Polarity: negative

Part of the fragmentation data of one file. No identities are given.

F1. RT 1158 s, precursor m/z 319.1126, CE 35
mz_array = [85.0372,95.0226,99.0179,103.0131,113.0348,114.0383,143.0635,175.0411,301.1003,301.1723]
intensity_array = [4,12,2,3,100,3,4,43,4,3]

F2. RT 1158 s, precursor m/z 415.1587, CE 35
mz_array = [335.0763,347.1705,348.1738,401.1147]
intensity_array = [10,100,15,3]

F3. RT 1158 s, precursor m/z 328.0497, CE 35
mz_array = [182.0123,188.0712,189.0746,248.0924,249.0957,268.0281,269.0316,283.0857,285.1128]
intensity_array = [2,29,3,100,11,42,4,8,3]

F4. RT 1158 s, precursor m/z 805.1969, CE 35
mz_array = [237.0520,413.0841,414.0873,431.0944,589.1160,628.1501,629.1617,630.1651]
intensity_array = [3,100,11,3,13,5,16,3]

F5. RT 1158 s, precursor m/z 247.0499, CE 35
mz_array = [79.9629,80.9709,96.9673,152.0604,167.0310,167.0489,167.0852,168.0888,168.1167,178.0657,181.0045,188.0876,203.1241,221.1348]
intensity_array = [88,12,11,5,3,7,100,9,2,3,8,22,3,3]

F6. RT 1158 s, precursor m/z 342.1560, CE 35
mz_array = [199.0971,255.1236,299.0583,311.1133,312.1167]
intensity_array = [18,5,4,100,14]

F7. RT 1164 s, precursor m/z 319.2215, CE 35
mz_array = [113.0349,175.0419,219.1963,239.1145,255.1991,256.2034,257.2151,273.2115,275.2273,276.2309,293.1001,301.2094]
intensity_array = [3,2,2,4,15,2,10,31,100,14,3,10]

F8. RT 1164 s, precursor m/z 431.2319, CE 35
mz_array = [113.0340,175.0403,193.0526,255.0880,255.1833,256.1868,339.0882,369.2246,373.0723,388.1191,396.0487,413.0702,413.2192,417.0876]
intensity_array = [10,33,19,6,100,13,13,5,5,12,5,5,16,16]

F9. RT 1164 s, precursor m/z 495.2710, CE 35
mz_array = [174.9547,319.1594,320.1301]
intensity_array = [6,100,18]

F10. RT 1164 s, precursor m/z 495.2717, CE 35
mz_array = [319.1919,320.1381]
intensity_array = [100,16]

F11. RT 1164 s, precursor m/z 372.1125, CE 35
mz_array = [292.1551,293.1583]
intensity_array = [100,8]

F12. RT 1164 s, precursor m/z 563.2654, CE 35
mz_array = [269.1781,271.0555,319.2232,320.2262,387.2168,387.2765,388.2205,495.2710,496.2744,517.1127,517.2548]
intensity_array = [4,3,13,3,25,2,5,100,19,3,8]
